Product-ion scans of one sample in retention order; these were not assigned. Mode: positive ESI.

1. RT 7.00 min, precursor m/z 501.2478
mz,intensity
204.1065,5
229.1239,4
237.1429,4
295.1838,2
301.1437,5
319.1901,4
330.2307,3
356.2254,2
361.2233,5
367.3051,4
382.3160,6
436.8297,4
437.2303,3
458.1965,4
497.6763,6
498.3158,3
498.4839,4
499.2939,9
499.3340,3
499.3660,4
501.2471,100

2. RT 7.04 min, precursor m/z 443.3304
mz,intensity
179.1373,44
185.1320,44
196.1259,30
199.0966,44
212.1237,36
227.1792,43
228.1436,48
230.1010,41
230.1479,62
231.1496,33
232.9021,26
232.9458,29
236.1212,35
241.1170,28
242.1931,43
251.1822,42
253.1346,49
267.1705,72
272.1477,100
277.2643,49
282.1583,48
283.2458,30
284.1686,38
291.2140,49
301.1683,35
309.2324,34
313.2802,41
317.2154,33
321.2168,48
323.1611,36
338.8269,29
355.1490,45
361.1738,33
382.2090,41
385.1702,58
425.3110,34

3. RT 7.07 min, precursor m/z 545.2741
mz,intensity
184.1008,4
207.0965,5
210.8754,4
247.2033,3
251.0880,4
258.8458,3
264.8751,3
270.1504,4
293.1428,4
301.1356,7
304.7431,4
311.2344,5
319.2273,4
321.0540,7
321.1947,7
333.8076,4
334.1208,5
338.2227,3
339.2814,4
352.2222,4
353.1794,3
360.9227,4
377.2638,5
393.1448,3
393.2445,3
408.7517,3
412.2293,4
425.3345,6
426.0710,4
451.0979,3
463.1042,4
463.3111,5
482.2715,3
528.4769,3
542.4034,3
545.2726,100

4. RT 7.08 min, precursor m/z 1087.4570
mz,intensity
200.1830,3
216.1020,4
226.1254,4
256.9556,3
283.1325,3
327.1381,4
328.1461,3
338.2404,3
413.1787,5
417.1800,3
425.7692,4
433.1970,3
440.7684,3
444.3149,3
471.1725,3
481.2947,4
541.2676,3
556.7549,4
576.3695,3
581.5220,3
621.0026,3
624.3229,3
643.2042,3
648.2930,3
660.7283,5
711.3979,3
726.3148,4
812.3200,3
815.3160,4
875.3722,3
897.3740,3
901.3552,6
1013.5308,3
1048.5438,3
1055.5366,3
1087.4592,100

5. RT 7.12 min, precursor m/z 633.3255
mz,intensity
215.1400,1
219.2093,1
227.0572,1
231.2023,1
234.0631,1
263.1947,1
267.1620,1
291.2177,1
293.0643,1
303.1147,1
307.1999,1
321.1763,1
335.1896,1
338.3025,1
340.2914,1
353.1220,1
354.2137,1
361.2972,1
362.0997,1
362.9453,1
364.2037,1
395.2920,1
421.3403,1
438.2148,1
457.3725,1
467.2085,1
469.2460,1
487.4813,1
491.3611,1
503.2678,1
513.3729,4
579.3504,1
595.3101,1
609.3885,1
630.3023,1
633.3258,100

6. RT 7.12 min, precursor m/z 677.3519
mz,intensity
173.0769,1
213.9746,1
219.0548,1
234.1037,2
237.0554,1
266.1158,1
322.1798,2
341.2099,2
379.1564,2
396.7809,2
409.2229,1
440.2058,2
441.2894,2
454.9833,1
455.2102,2
467.2221,2
480.2163,1
481.2502,2
487.3009,2
491.3984,3
495.0926,2
495.2759,1
521.2355,1
547.4063,2
557.4093,1
559.1983,2
575.4092,3
576.4500,1
578.5262,1
608.3660,2
632.5505,1
644.5052,1
658.3818,2
673.8969,2
674.3405,2
677.3507,100

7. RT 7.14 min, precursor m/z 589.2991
mz,intensity
218.8601,1
223.1426,1
247.2121,1
254.9734,2
311.0569,2
315.1899,1
335.1448,1
350.0564,2
353.1755,2
357.1802,2
363.2977,2
369.0833,1
373.2043,1
381.2762,2
393.2023,2
403.2067,1
405.2988,1
434.1513,1
438.2551,1
442.2592,1
465.3485,1
469.2783,2
469.3470,5
506.3347,1
510.3515,1
511.3489,2
512.1641,2
512.3356,1
524.1375,2
533.8795,1
539.2361,2
543.2877,2
557.8224,2
565.2667,2
589.2989,100

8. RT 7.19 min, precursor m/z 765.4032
mz,intensity
215.0703,3
266.2652,3
272.2163,2
277.2296,3
292.1877,3
315.1819,3
319.2190,5
337.1011,4
338.0977,3
350.2649,2
427.2137,6
439.1973,3
443.2060,2
448.7471,3
453.2480,3
457.1598,3
463.3542,4
466.2116,3
466.3092,2
471.2333,2
475.2337,3
495.2521,2
532.7802,2
553.0738,3
576.5043,10
591.3021,2
621.4585,2
663.4614,5
664.3622,3
664.4687,10
665.4722,4
666.4178,3
707.3483,3
715.3491,3
728.3069,3
765.4013,100

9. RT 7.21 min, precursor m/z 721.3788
mz,intensity
184.0735,1
198.0869,2
315.0754,1
367.1792,1
375.2554,1
387.8168,1
407.2401,2
421.1970,4
427.2084,3
428.3155,1
429.1088,1
429.1961,1
435.2248,1
439.2042,4
440.2193,2
441.2214,1
453.1794,3
453.7410,1
455.2976,1
457.2115,2
470.1333,1
496.3741,1
502.3258,1
539.2133,1
541.2130,1
570.3112,1
601.4379,2
614.0184,1
620.4376,5
621.4399,4
621.5016,1
641.3755,1
643.2488,1
645.4319,1
693.8099,1
721.3735,100

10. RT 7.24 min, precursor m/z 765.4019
mz,intensity
184.0827,2
231.1021,1
269.1596,1
301.2061,2
306.1724,1
329.2799,2
331.1568,2
408.1709,2
428.2286,2
435.2041,2
467.3099,20
467.3660,2
468.3109,1
469.3532,1
483.2776,3
500.2252,2
503.2642,2
512.2117,2
526.2808,2
535.2056,1
535.4825,1
576.5020,2
577.5072,3
587.3281,2
602.5073,2
648.9940,1
653.2805,2
662.4119,2
663.4439,2
664.4838,9
665.4688,8
669.7477,1
710.9110,1
731.0764,2
733.7885,2
765.3995,100

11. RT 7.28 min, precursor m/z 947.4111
mz,intensity
217.1073,3
229.1440,4
233.1475,3
241.1075,100
242.1134,4
243.1108,3
249.1619,3
259.1177,29
260.1154,3
277.1255,3
279.1406,3
282.2857,3
327.1449,57
328.1447,8
345.1503,16
346.1534,6
348.2177,3
371.1337,2
395.1881,3
397.2750,4
405.7268,4
413.1783,5
432.2086,2
441.2218,3
469.3125,3
471.2522,3
517.2330,3
528.3084,3
539.3349,3
620.3140,2
696.7070,3
744.8525,3
800.4156,4
805.2731,3
828.4043,3
926.4388,3

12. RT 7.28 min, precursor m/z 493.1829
mz,intensity
192.0539,26
203.1444,9
207.1003,9
229.0347,21
235.0725,21
236.0672,14
243.1390,15
247.0464,14
261.1446,11
265.0640,11
271.0501,9
278.0927,31
297.0658,33
315.0746,100
316.0819,8
317.0811,9
321.1078,35
323.0985,8
333.0885,16
357.0842,12
367.3188,8
383.0970,37
398.2134,8
401.1107,42
407.1373,10
411.1505,8
413.3220,21
415.1614,8
418.8222,10
439.2183,10
441.2795,10
453.1669,9
453.2951,15
459.3154,8
487.1436,15
491.2906,8

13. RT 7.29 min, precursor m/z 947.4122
mz,intensity
241.1067,100
242.1095,7
256.1345,3
259.1175,25
260.1120,3
286.9993,2
327.1465,30
328.1527,6
345.1530,25
346.1562,3
347.1551,3
348.0234,3
362.8663,3
397.2034,3
413.1875,4
414.1926,3
420.2440,3
421.1894,3
426.2865,2
428.3493,3
432.1967,4
471.2363,8
473.2221,6
481.2892,4
491.2644,4
497.3001,4
503.3210,3
518.2524,3
524.3833,3
546.2720,3
549.2820,2
663.2847,2
723.2316,3
845.2740,3
943.5884,4
943.9921,4

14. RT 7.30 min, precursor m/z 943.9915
mz,intensity
218.1340,7
241.1074,100
242.1149,10
259.1200,35
263.1801,9
266.0716,12
284.8940,8
315.2494,13
327.1426,91
328.1429,8
345.1497,19
427.6965,10
438.7062,9
449.2704,11
471.2393,25
487.2182,7
492.7997,9
496.1863,8
497.3119,12
498.2843,9
509.1800,8
519.2496,11
589.1787,7
608.9738,11
609.0580,7
663.4031,7
683.6271,8
698.8480,7
776.1923,7
793.7849,11
818.5054,7
857.3475,8
867.4236,7
922.4523,7
941.5178,29
943.9927,9

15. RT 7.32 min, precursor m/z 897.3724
mz,intensity
317.1728,3
367.1416,5
369.2989,7
384.2265,2
397.2123,3
398.2029,3
414.2979,2
448.1760,3
453.1751,5
466.2291,3
467.1849,5
471.2401,8
526.2092,2
529.0978,3
529.6937,3
539.2069,5
542.1614,2
553.2389,8
625.2488,6
626.2525,5
639.2608,14
640.2481,3
707.4044,2
711.2748,5
718.3564,3
725.3192,4
726.3020,2
796.1116,2
797.3087,5
798.3011,2
811.3312,7
811.3593,7
812.3359,6
840.4322,2
879.3353,2
897.3713,100

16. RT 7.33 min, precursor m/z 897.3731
mz,intensity
367.1345,4
369.2995,4
370.3040,4
397.1967,3
425.1448,3
453.1678,4
454.1842,3
455.2728,3
467.1820,4
467.2542,5
468.2008,5
468.3113,3
469.2136,4
471.2357,5
472.2502,3
502.3462,3
515.2575,4
539.2195,7
540.2197,4
548.3059,3
551.1506,3
553.2305,7
554.2252,3
598.2942,3
625.2507,6
639.2565,12
640.2646,3
641.2695,4
711.2787,15
712.2814,5
725.2972,9
727.3233,3
811.3455,5
812.3718,3
893.7531,3
897.3687,100

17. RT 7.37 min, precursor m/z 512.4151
mz,intensity
183.0180,39
212.0437,49
228.0954,51
243.0695,38
245.0192,48
245.1278,33
252.9953,34
268.2553,38
269.2683,33
289.1874,38
290.2152,39
305.1604,45
306.2804,38
311.2149,45
329.2386,48
338.3115,54
342.2299,43
360.2423,62
363.7032,68
385.2317,36
394.1415,27
397.2012,39
403.2607,27
405.2344,30
415.2180,33
429.2427,53
435.2993,92
446.7395,39
447.3031,100
451.2481,34
453.9481,31
465.2226,52
497.3380,43
502.3493,43
504.2887,52
509.2606,46

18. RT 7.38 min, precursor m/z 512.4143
mz,intensity
185.0703,29
208.0834,28
233.0936,39
240.2362,26
280.1328,21
287.1926,26
304.1974,21
315.2210,33
321.1133,28
333.2374,70
334.2315,27
336.6868,28
359.2479,100
363.2667,44
364.1144,25
375.1963,21
377.2537,25
383.2021,31
386.2895,21
393.2621,32
394.7252,37
407.2615,25
412.4658,20
421.1863,26
432.2932,26
447.2954,22
447.3172,28
448.2992,64
450.1517,20
453.9348,30
454.9336,31
469.1565,28
493.3031,23
509.2477,27
509.2841,22
510.3899,27

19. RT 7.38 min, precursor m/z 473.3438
mz,intensity
187.1161,1
215.1053,1
246.0905,1
254.1975,1
265.1643,1
271.1779,1
277.1704,1
278.2161,1
309.0829,2
313.1782,1
347.2503,1
347.9988,1
368.1419,2
396.4622,1
403.2291,1
459.9625,1
461.6747,1
470.5003,1
471.2328,11
473.3454,100

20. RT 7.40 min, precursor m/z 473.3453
mz,intensity
168.0931,2
179.0501,1
183.1138,2
205.1199,1
256.9268,1
257.1501,1
263.2334,1
279.1535,2
282.8525,1
283.1786,1
295.1708,1
296.1711,1
303.1956,1
307.1429,2
314.2278,2
339.1946,1
342.6852,2
349.2533,2
361.1572,1
365.2792,1
381.1995,1
382.2663,1
393.2778,1
411.3703,1
413.1923,1
470.2484,1
471.2341,18
471.4891,1
473.3446,100

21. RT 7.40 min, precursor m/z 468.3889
mz,intensity
185.0799,25
203.0870,17
227.0896,18
245.0222,18
269.1934,41
271.1991,12
289.2053,19
303.2140,17
310.1713,17
320.0834,19
325.1602,12
326.1842,20
327.1223,17
330.2401,20
342.2338,17
343.1327,20
345.2134,9
347.2173,15
359.2448,24
360.2699,24
367.1475,35
369.1776,15
369.2952,100
370.2993,17
387.1939,27
387.2946,17
391.1876,16
391.2743,16
403.2643,15
404.2694,19
407.2703,15
452.4010,14
465.2167,16
465.2989,10
466.2156,18
466.2997,30

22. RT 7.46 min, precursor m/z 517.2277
mz,intensity
134.0452,4
173.0776,10
184.0735,24
191.0880,6
192.0982,10
209.1158,10
241.1063,29
242.1123,12
257.0762,13
259.1151,21
262.2683,3
303.1438,6
324.9809,5
327.1523,11
327.2053,6
338.1140,3
348.2445,5
361.2360,7
372.2364,9
391.1787,7
391.2938,9
395.3237,8
397.2038,8
397.3123,4
445.9673,7
447.7437,10
453.2646,3
459.2525,5
459.2920,5
467.1672,5
483.0663,6
485.3059,5
492.2538,4
515.2660,100

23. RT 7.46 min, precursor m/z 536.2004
mz,intensity
192.0526,11
201.0592,17
206.1227,6
211.0309,10
229.0378,16
235.0723,39
241.1069,5
267.1900,13
271.0551,9
278.0922,18
281.1029,19
283.2643,5
290.2097,26
297.0606,27
298.0670,5
315.0754,64
316.0763,18
321.1072,31
322.1126,6
333.0858,19
334.0849,5
340.3240,6
364.1234,5
383.0984,16
383.3139,5
401.1111,51
402.1091,6
441.9118,5
453.1676,17
457.3506,100
458.3425,14
469.1358,49
470.1355,6
487.1514,31
488.1550,11
496.1840,5

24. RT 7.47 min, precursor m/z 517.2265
mz,intensity
173.0808,6
184.0776,7
191.0913,8
227.0228,8
241.1061,7
249.1751,7
259.1199,9
285.2908,5
290.2100,6
303.2141,6
318.1327,7
325.1943,6
327.1408,5
338.3033,5
338.9761,6
382.1372,6
392.0175,9
395.3074,5
397.2014,7
397.2332,8
402.2647,5
419.0992,5
424.4626,8
431.1876,7
437.0817,5
441.2782,5
449.1289,6
457.2991,6
462.2898,6
463.2963,7
464.2264,6
472.1216,6
478.7137,6
482.2111,5
491.7856,8
515.2628,100

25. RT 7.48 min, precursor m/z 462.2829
mz,intensity
181.1215,34
185.0951,14
200.1522,17
208.1311,53
209.1353,12
214.0809,15
223.0569,12
226.1438,54
230.1165,11
243.1331,14
253.1615,14
265.1674,12
265.2011,19
267.1373,21
273.1711,13
290.1362,27
290.2105,16
292.1381,19
295.1938,14
299.1637,16
305.1026,16
316.9566,13
329.2390,13
345.2037,11
348.2144,13
349.2993,16
350.1573,75
358.6844,15
376.7802,12
392.1749,22
393.1727,15
402.2650,21
403.2804,12
409.1966,11
427.2278,15
462.2879,100

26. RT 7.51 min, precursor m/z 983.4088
mz,intensity
241.1096,6
274.9455,5
326.7676,5
341.2172,6
349.0095,5
349.0785,5
384.2610,5
422.2721,7
425.1645,6
454.1927,11
457.3419,6
467.1743,6
493.7087,5
517.3408,6
541.2711,6
553.2822,11
559.3363,7
563.3154,6
623.3876,5
625.2489,8
627.1850,5
634.1472,5
639.2399,11
640.2671,13
655.3774,6
672.4233,6
696.4233,5
709.3910,6
711.2813,10
725.2908,5
735.4766,8
806.8356,5
836.9611,6
888.3370,5
898.4666,5
983.4061,100

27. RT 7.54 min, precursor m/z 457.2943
mz,intensity
176.1069,6
179.0847,8
179.1079,6
189.1639,6
191.1797,7
200.1690,6
201.1644,8
205.0436,5
209.0535,7
211.1453,9
212.1183,8
215.1449,7
224.1374,7
225.1325,7
229.0811,10
233.1513,8
239.0893,6
245.1190,6
246.0173,7
255.9972,6
285.2119,6
289.1435,7
316.1264,6
326.1930,10
329.1382,7
346.1897,7
360.1993,6
377.2786,7
380.2430,5
399.1445,7
408.2986,7
439.2446,7
445.2718,6
454.3055,17
455.2969,13
457.2907,100

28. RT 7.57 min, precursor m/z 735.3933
mz,intensity
188.1015,2
252.1524,2
261.1486,2
271.0995,2
306.1665,2
313.6642,2
351.6674,3
394.2561,3
398.6917,2
407.0636,2
413.2506,2
435.2018,4
441.2164,3
472.1429,2
513.1338,2
522.8586,2
533.3015,2
545.3085,2
553.2635,2
560.2896,2
598.5032,2
603.3017,2
630.1995,2
633.4661,2
634.4607,5
639.3700,2
660.1732,3
665.6173,2
666.6732,2
690.0948,2
695.1447,2
703.6729,2
706.4401,2
711.4438,2
732.7828,3
735.3954,100

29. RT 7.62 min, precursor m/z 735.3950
mz,intensity
217.1187,3
262.9342,2
291.1551,2
310.3152,2
317.3185,2
372.2437,2
379.1072,3
397.2382,2
421.2552,2
435.2136,5
441.2276,4
443.7539,2
450.2256,2
454.2309,2
485.1537,2
493.1642,2
493.2279,2
495.1813,2
504.3552,3
599.5001,3
606.8589,2
633.4542,2
634.4573,3
635.4591,3
636.4475,2
640.3531,3
641.3170,4
650.3184,2
674.3162,2
681.0134,2
691.4508,2
719.8427,2
731.3730,2
731.4835,3
733.6241,3
735.3936,100

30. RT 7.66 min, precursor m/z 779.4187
mz,intensity
184.0732,44
184.1326,2
207.0555,2
207.9986,7
221.1354,3
334.0181,3
352.1087,3
364.7745,2
377.2558,3
395.2202,2
441.2324,9
449.3087,2
467.3020,2
475.2550,2
479.2725,2
480.3253,3
485.2502,2
520.3400,4
540.6020,2
576.4927,4
578.5219,2
582.3091,3
597.4727,5
677.4850,4
678.4855,16
679.4803,3
680.4829,4
693.9911,5
696.0062,3
705.2947,2
721.4805,4
722.5868,3
747.4244,3
757.4365,2
777.2135,2
779.4172,100

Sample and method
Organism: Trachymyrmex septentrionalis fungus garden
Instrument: maXis
Run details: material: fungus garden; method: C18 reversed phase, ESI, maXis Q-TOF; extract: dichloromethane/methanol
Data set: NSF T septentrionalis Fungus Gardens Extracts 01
